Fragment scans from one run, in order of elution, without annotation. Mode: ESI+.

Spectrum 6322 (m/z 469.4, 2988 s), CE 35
mz	Rel. Int.
235.2	100
297.2	11
337.3	12
387.3	15
422.0	11
425.0	21
427.1	11
428.0	12
432.4	12
450.0	15
451.1	34
452.1	22
453.1	20
454.6	14

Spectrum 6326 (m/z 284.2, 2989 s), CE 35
mz	Rel. Int.
133.1	2
177.0	2
239.1	100
240.2	5

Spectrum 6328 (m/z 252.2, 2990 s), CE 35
mz	Rel. Int.
173.1	2
175.1	3
207.1	100
208.2	8

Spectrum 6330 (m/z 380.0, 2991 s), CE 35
mz	Rel. Int.
309.9	30
310.9	42
311.9	100
312.9	11

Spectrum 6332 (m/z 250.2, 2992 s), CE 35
mz	Rel. Int.
101.0	7
115.0	37
116.1	2
117.0	15
133.1	2
172.4	8
173.1	100
174.0	10
175.1	9
231.0	6

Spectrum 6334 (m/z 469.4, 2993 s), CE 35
mz	Rel. Int.
233.3	9
235.2	100
237.0	12
297.2	9
413.1	12
415.1	9
423.2	15
425.3	12
426.8	14
427.9	11
450.2	18
451.1	18
452.1	10
453.2	12

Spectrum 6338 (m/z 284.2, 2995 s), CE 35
mz	Rel. Int.
133.2	3
177.1	2
239.1	100
240.2	4

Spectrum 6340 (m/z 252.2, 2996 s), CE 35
mz	Rel. Int.
174.3	2
175.1	4
207.1	100
208.1	8

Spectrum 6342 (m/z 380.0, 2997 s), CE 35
mz	Rel. Int.
309.9	16
310.9	40
311.9	100
313.0	13

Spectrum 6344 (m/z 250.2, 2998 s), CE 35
mz	Rel. Int.
101.0	5
114.9	30
117.0	10
173.0	100
174.1	9
175.1	6
231.0	5

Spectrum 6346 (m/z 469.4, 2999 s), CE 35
mz	Rel. Int.
235.2	100
297.2	17
363.1	9
415.1	13
425.3	15
426.9	10
427.7	19
428.8	23
438.1	9
450.1	40
451.2	49
452.1	12
453.1	16
459.1	11

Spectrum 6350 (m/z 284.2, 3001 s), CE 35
mz	Rel. Int.
133.1	2
239.1	100
240.1	8

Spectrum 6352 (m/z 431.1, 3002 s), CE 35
mz	Rel. Int.
269.2	100
270.2	16

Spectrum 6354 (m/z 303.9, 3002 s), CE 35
mz	Rel. Int.
218.9	5
260.9	2
262.8	100
263.9	10
280.7	17
282.2	6
283.4	19
290.9	2
292.1	6

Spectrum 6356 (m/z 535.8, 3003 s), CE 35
mz	Rel. Int.
311.9	33
377.8	23
423.9	100
489.5	24
490.6	36
493.0	22
493.7	38
494.6	66
506.1	18
508.1	21
511.5	33
512.4	18
513.5	49
514.7	26

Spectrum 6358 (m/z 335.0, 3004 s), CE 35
mz	Rel. Int.
262.9	7
287.2	4
292.2	2
293.9	100
313.2	3
314.0	3
326.0	3
327.2	4

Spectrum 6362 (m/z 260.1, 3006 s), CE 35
mz	Rel. Int.
98.1	100
99.1	7
122.2	2
140.0	7
217.9	77
219.0	14
219.9	9
230.9	2
238.6	9
239.8	8
242.2	38
243.2	4
249.6	4
250.5	3

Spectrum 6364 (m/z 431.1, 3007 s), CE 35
mz	Rel. Int.
269.1	100
270.1	14

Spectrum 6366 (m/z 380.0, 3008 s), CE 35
mz	Rel. Int.
310.0	49
311.1	58
312.0	100
312.9	13
337.7	3
338.8	3

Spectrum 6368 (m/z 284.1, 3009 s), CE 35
mz	Rel. Int.
89.1	19
133.1	36
177.0	24
185.1	20
239.1	16
241.9	65
242.9	49
244.0	32
257.0	100
258.2	14
263.2	15
265.2	17
265.9	12
269.2	11

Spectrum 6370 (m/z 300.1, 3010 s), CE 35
mz	Rel. Int.
253.0	27
253.9	17
254.9	18
257.3	25
257.9	100
258.9	75
259.8	62
278.1	43
278.8	40
279.9	33
281.0	24
282.1	19
283.1	62
285.6	16

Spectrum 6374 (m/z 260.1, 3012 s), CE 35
mz	Rel. Int.
98.1	100
99.0	8
140.2	5
218.0	15
219.0	2
220.1	2
239.6	2
242.1	40
243.2	5

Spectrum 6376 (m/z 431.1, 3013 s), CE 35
mz	Rel. Int.
269.2	100
270.1	16

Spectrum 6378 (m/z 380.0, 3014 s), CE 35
mz	Rel. Int.
309.9	45
311.1	60
312.0	100
313.1	12
337.9	2
338.9	2
358.6	2

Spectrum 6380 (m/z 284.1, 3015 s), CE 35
mz	Rel. Int.
89.0	21
133.1	37
177.1	28
185.1	20
239.2	13
242.0	60
243.0	27
244.0	34
257.1	100
258.1	13
263.4	10
265.0	12
265.9	15
266.9	9

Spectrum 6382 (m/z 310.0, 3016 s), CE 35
mz	Rel. Int.
201.9	14
204.0	20
209.1	9
244.1	32
245.1	19
246.0	67
247.1	11
266.1	11
267.0	11
267.9	80
268.9	14
281.1	17
282.0	100
283.1	10

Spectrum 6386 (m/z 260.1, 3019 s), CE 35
mz	Rel. Int.
98.0	100
99.0	6
140.2	3
217.9	26
218.9	4
242.1	46
243.2	5

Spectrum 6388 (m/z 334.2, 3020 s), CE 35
mz	Rel. Int.
171.9	29
218.9	13
235.0	100
261.9	46
262.9	39
287.1	88
288.1	33
289.1	14
291.9	47
293.0	25
294.0	67
312.8	16
317.1	19
325.9	36

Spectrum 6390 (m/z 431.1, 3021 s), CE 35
mz	Rel. Int.
269.1	100
270.1	16

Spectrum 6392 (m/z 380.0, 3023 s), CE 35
mz	Rel. Int.
310.1	100
311.0	29
312.0	69

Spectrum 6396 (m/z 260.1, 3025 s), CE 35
mz	Rel. Int.
98.1	100
99.0	7
140.1	6
217.1	2
218.0	46
218.9	5
220.0	3
242.2	40
243.1	8

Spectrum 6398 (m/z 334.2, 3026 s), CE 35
mz	Rel. Int.
172.0	19
218.9	20
235.0	66
261.0	20
262.1	38
262.9	64
287.2	100
288.1	31
291.8	51
292.9	33
293.9	61
314.7	23
317.1	28
325.8	54

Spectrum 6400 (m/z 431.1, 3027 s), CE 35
mz	Rel. Int.
269.1	100
270.1	16

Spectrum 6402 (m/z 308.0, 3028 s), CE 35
mz	Rel. Int.
175.1	12
202.0	32
208.2	8
209.1	11
244.1	88
245.1	20
260.8	14
265.8	100
266.9	18
268.0	15
280.0	98
281.1	9
289.0	7
290.0	7

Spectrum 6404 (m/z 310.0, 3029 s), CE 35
mz	Rel. Int.
202.0	17
204.0	25
244.1	33
245.2	23
246.1	59
247.1	18
263.0	8
266.1	7
267.1	9
268.0	80
268.9	15
281.0	13
282.0	100
283.0	13

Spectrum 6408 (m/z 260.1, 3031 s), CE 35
mz	Rel. Int.
98.0	100
99.0	9
140.0	4
218.0	48
218.9	9
242.2	41
243.2	7

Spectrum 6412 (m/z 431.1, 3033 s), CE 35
mz	Rel. Int.
269.2	100
270.1	18

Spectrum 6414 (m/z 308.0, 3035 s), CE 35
mz	Rel. Int.
175.1	14
201.9	33
203.1	6
208.1	9
209.2	12
244.0	99
245.0	31
260.9	6
265.9	90
266.9	12
267.9	10
280.0	100
281.1	13
288.9	5

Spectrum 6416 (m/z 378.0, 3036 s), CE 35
mz	Rel. Int.
308.0	19
309.0	14
309.9	100
310.9	9

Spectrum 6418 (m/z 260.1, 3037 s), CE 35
mz	Rel. Int.
98.1	100
99.0	7
140.1	4
218.0	47
219.0	6
242.1	53
243.1	8

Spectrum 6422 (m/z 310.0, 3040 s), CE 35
mz	Rel. Int.
202.0	13
203.2	7
204.1	18
209.1	9
244.1	32
245.2	22
246.1	70
247.1	22
267.2	15
268.0	80
269.1	9
281.1	16
282.0	100
283.1	9

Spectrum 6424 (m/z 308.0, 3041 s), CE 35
mz	Rel. Int.
175.0	10
180.1	3
202.0	32
203.1	3
208.1	9
209.1	14
244.1	85
245.1	27
265.9	75
267.0	7
267.9	3
280.0	100
281.0	9
288.9	3

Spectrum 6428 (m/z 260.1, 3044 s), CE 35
mz	Rel. Int.
98.1	100
99.1	7
140.1	5
218.0	38
219.0	4
242.2	52
243.2	5

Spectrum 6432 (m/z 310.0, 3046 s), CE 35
mz	Rel. Int.
202.0	18
204.0	25
208.1	8
209.1	10
244.1	42
245.1	26
246.0	71
247.0	22
267.1	13
267.9	69
279.9	13
281.0	19
282.0	100
283.1	10

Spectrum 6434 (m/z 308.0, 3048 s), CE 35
mz	Rel. Int.
175.0	12
180.1	4
201.9	34
203.0	5
208.1	9
209.1	13
223.0	2
238.1	3
244.1	97
245.0	24
265.9	64
266.8	7
280.0	100
281.0	13

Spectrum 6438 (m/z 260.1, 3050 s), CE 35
mz	Rel. Int.
98.0	100
99.1	6
140.2	6
217.9	24
219.0	3
242.2	47
243.2	7

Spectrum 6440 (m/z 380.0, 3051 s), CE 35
mz	Rel. Int.
310.0	28
311.0	44
312.0	100
313.0	12

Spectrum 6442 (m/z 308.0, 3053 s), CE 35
mz	Rel. Int.
175.1	13
180.1	4
202.0	35
203.1	4
208.1	9
209.1	11
223.1	3
238.0	5
244.1	98
245.1	27
265.9	73
266.9	9
280.0	100
281.1	11

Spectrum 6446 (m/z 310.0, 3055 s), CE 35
mz	Rel. Int.
202.1	16
203.9	29
209.1	10
210.1	5
244.1	32
245.1	20
246.0	60
247.1	23
267.4	7
268.0	69
269.1	5
281.0	16
282.0	100
282.9	10

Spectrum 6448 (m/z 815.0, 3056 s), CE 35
mz	Rel. Int.
242.1	8
344.0	17
346.1	11
438.0	100
439.1	18
440.0	73
441.0	9
442.0	5
455.6	4
457.5	6
531.9	13
534.0	11
617.1	5
619.0	5

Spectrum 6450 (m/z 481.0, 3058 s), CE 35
mz	Rel. Int.
438.0	26
439.2	20
440.0	100
441.0	15
455.6	2
457.5	11

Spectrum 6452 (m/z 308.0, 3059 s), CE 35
mz	Rel. Int.
175.0	10
202.0	29
208.1	5
209.2	10
216.1	3
223.0	2
238.1	3
244.1	94
245.1	24
265.9	66
267.0	7
280.0	100
281.1	14
288.8	2

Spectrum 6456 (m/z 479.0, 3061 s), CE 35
mz	Rel. Int.
437.9	100
438.9	17
455.0	3
455.7	8

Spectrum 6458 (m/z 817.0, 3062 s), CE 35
mz	Rel. Int.
242.1	7
344.1	12
345.9	15
348.0	6
438.0	42
439.0	9
439.9	100
440.9	15
441.9	38
457.7	6
532.0	7
534.0	15
535.9	6
619.1	6

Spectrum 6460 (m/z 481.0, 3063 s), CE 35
mz	Rel. Int.
437.9	4
439.0	12
440.0	100
441.1	15
457.5	9

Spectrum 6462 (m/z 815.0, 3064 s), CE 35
mz	Rel. Int.
242.1	9
342.0	4
343.9	18
346.1	13
438.0	100
439.2	22
440.0	84
441.0	10
441.9	14
457.6	6
532.0	15
533.9	12
617.1	5
619.0	7

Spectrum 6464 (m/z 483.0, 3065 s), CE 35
mz	Rel. Int.
440.0	100
441.0	20
442.0	58
442.9	10
457.5	10
458.7	3
459.6	5

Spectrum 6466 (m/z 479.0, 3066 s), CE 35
mz	Rel. Int.
438.0	100
439.0	16
455.6	9

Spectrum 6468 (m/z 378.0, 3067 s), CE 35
mz	Rel. Int.
308.0	7
309.2	23
310.0	100
310.9	14

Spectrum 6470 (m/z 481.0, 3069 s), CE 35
mz	Rel. Int.
438.4	100
439.4	28
440.1	88
454.9	2
455.6	8
456.7	3
457.5	12

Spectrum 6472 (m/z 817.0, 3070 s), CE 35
mz	Rel. Int.
242.1	7
344.0	8
346.0	14
348.0	5
438.0	44
439.0	10
440.0	100
441.0	16
441.9	34
457.4	7
531.9	6
534.0	12
536.0	5
619.1	6

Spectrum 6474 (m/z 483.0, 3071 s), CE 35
mz	Rel. Int.
440.0	97
440.9	30
442.0	100
443.1	18
457.7	10
458.8	3
459.5	9

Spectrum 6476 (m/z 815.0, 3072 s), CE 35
mz	Rel. Int.
242.2	12
344.0	18
345.1	6
346.1	15
438.0	89
438.9	14
440.0	100
441.1	11
442.1	21
455.3	7
457.6	12
532.0	15
533.2	6
534.0	18

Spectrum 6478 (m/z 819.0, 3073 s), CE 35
mz	Rel. Int.
244.2	7
345.9	19
347.9	16
438.0	22
439.3	10
440.0	100
441.0	22
441.9	99
443.0	13
444.0	12
459.5	8
533.9	16
536.0	16
619.0	8

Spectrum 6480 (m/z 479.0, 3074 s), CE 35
mz	Rel. Int.
438.0	100
439.0	16
455.6	9

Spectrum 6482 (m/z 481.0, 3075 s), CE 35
mz	Rel. Int.
438.0	11
439.1	12
440.0	100
441.0	18
457.5	11

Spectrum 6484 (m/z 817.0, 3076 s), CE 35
mz	Rel. Int.
242.1	5
343.8	11
346.0	20
437.9	32
439.0	9
440.0	100
441.0	14
442.0	41
443.1	5
457.7	7
532.0	5
534.0	9
535.0	5
618.9	4

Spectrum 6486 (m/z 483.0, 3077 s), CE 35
mz	Rel. Int.
440.0	73
441.0	33
441.9	100
443.0	18
457.5	7
458.6	5
459.5	9

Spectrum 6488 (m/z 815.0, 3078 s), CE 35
mz	Rel. Int.
242.0	12
244.1	5
343.9	21
346.1	15
438.0	88
439.0	15
440.0	100
441.0	7
442.1	19
455.5	7
531.8	16
533.9	16
536.0	4
617.0	5

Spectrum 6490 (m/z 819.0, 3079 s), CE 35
mz	Rel. Int.
242.1	7
346.0	15
348.0	13
437.9	19
439.2	10
440.0	100
441.2	24
442.0	82
443.0	16
444.1	14
459.5	6
533.9	18
535.0	6
536.0	13

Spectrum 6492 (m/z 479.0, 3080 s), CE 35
mz	Rel. Int.
437.9	100
439.0	18
455.6	10

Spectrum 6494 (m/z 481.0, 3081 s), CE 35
mz	Rel. Int.
438.0	26
439.2	20
440.0	100
441.0	18
455.6	2
456.8	4
457.6	10

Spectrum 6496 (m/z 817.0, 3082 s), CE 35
mz	Rel. Int.
242.1	8
344.1	11
345.9	19
348.1	5
438.0	46
439.3	12
440.0	100
441.0	19
441.9	39
457.5	7
532.0	5
534.0	16
536.0	7
619.0	7

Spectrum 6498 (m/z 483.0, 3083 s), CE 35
mz	Rel. Int.
440.0	100
441.0	25
442.0	70
443.1	11
457.5	11
459.6	7

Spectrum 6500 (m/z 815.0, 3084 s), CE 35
mz	Rel. Int.
242.1	10
344.0	18
346.1	16
437.9	73
438.9	14
440.0	100
441.0	12
442.1	23
457.2	7
531.9	9
533.0	4
533.9	12
535.0	4
619.1	9

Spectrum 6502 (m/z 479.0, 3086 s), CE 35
mz	Rel. Int.
438.0	100
439.0	16
455.6	8

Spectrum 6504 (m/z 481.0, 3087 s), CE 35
mz	Rel. Int.
438.1	28
439.2	18
440.0	100
441.0	16
455.4	3
457.3	12

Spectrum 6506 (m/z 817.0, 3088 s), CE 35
mz	Rel. Int.
242.2	8
343.9	11
346.0	18
438.0	53
439.1	14
440.0	100
440.9	17
441.9	42
443.0	6
457.6	7
532.0	8
534.0	19
536.1	9
619.0	8

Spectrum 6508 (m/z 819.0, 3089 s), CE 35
mz	Rel. Int.
242.2	5
244.0	6
344.1	7
346.0	12
347.9	17
438.0	20
440.0	96
441.0	27
442.0	100
442.9	9
444.0	19
533.8	14
536.0	16
619.1	7

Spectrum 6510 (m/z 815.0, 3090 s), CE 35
mz	Rel. Int.
242.1	11
344.0	19
346.0	16
438.0	100
439.0	17
440.0	100
441.0	12
441.9	21
455.5	9
456.9	4
532.0	16
534.0	11
617.1	5
619.2	5

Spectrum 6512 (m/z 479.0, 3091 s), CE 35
mz	Rel. Int.
437.9	100
439.0	16
455.6	9

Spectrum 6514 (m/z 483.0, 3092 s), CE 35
mz	Rel. Int.
440.0	73
441.0	31
442.0	100
443.0	16
457.5	8
458.7	3
459.5	9

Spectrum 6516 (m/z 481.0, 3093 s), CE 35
mz	Rel. Int.
437.9	7
439.0	12
439.9	100
441.0	17
457.5	11

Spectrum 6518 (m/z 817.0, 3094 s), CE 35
mz	Rel. Int.
242.2	9
343.9	8
346.0	20
348.0	9
438.0	54
439.3	18
440.0	100
441.0	25
441.9	42
442.9	6
457.8	8
534.1	17
536.0	7
619.0	6

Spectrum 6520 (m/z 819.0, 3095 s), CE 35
mz	Rel. Int.
242.2	7
244.1	8
346.1	20
348.1	14
437.9	21
440.0	100
441.0	19
442.0	89
443.0	12
444.0	15
459.6	7
533.9	14
535.9	11
621.1	6

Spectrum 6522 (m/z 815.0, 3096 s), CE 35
mz	Rel. Int.
242.1	11
344.0	18
346.0	16
438.0	100
439.2	21
440.0	100
441.0	12
442.0	18
455.8	5
457.5	9
532.0	15
534.0	14
617.2	6
619.1	5

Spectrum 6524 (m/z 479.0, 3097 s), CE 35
mz	Rel. Int.
438.0	100
439.0	17
455.6	11

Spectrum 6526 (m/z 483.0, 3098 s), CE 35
mz	Rel. Int.
440.0	28
441.0	34
441.9	100
443.0	16
457.5	2
458.7	5
459.6	7

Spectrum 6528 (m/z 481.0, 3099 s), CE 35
mz	Rel. Int.
438.0	13
439.2	17
440.0	100
441.1	17
456.7	4
457.6	9

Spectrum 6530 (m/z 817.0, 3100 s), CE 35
mz	Rel. Int.
242.1	7
344.0	7
345.9	13
348.1	6
438.0	41
439.2	15
440.0	100
441.0	18
441.9	39
443.0	6
457.4	7
531.9	6
533.9	16
536.1	5

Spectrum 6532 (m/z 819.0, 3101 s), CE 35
mz	Rel. Int.
242.2	6
346.2	16
348.2	11
438.2	20
439.5	10
440.2	100
441.3	23
442.1	75
443.0	12
444.0	10
457.6	6
534.0	13
536.0	10
619.1	5

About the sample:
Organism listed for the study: Lotus japonicus
Instrument: LTQ-FT (Thermo Fisher Scientific)
This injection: tissue: stem; ecotype: MG-20; organism: Lotus japonicus
Dataset: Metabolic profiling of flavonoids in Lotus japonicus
